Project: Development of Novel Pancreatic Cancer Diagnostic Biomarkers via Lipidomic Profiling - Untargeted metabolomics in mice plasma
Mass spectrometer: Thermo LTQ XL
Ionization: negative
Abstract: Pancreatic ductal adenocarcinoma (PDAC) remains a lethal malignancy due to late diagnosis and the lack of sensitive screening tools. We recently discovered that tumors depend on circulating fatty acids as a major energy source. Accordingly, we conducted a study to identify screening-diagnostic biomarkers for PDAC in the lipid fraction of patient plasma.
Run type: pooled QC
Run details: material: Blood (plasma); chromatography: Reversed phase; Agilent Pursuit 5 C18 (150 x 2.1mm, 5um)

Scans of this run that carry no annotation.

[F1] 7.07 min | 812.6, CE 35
strong (>30%): 752.6
weak (<5%): 303.3 724.6

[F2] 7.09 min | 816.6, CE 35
strong (>30%): 756.6
weak (<5%): 279.4

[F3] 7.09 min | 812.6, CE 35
strong (>30%): 752.7
weak (<5%): 303.3

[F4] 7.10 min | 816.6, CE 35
strong (>30%): 756.6

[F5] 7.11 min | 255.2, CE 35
strong (>30%): 211.3
medium (5-30%): 100.7 127.1 139.0 210.1 212.1 213.2 214.4 227.3 237.1

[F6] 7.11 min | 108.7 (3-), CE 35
strong (>30%): 83.0

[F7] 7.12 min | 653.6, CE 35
strong (>30%): 607.7
medium (5-30%): 518.8 519.7 608.7
weak (<5%): 635.0

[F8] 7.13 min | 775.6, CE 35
strong (>30%): 715.7
weak (<5%): 303.3 728.6

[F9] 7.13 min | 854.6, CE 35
strong (>30%): 794.7
medium (5-30%): 794.0

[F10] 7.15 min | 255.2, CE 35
strong (>30%): 193.2 210.0 211.2 227.0 235.1
medium (5-30%): 109.1 195.0 228.0 237.4 238.1

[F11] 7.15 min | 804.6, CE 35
strong (>30%): 744.7
medium (5-30%): 744.0
weak (<5%): 281.4

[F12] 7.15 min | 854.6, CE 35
strong (>30%): 794.7
weak (<5%): 331.4
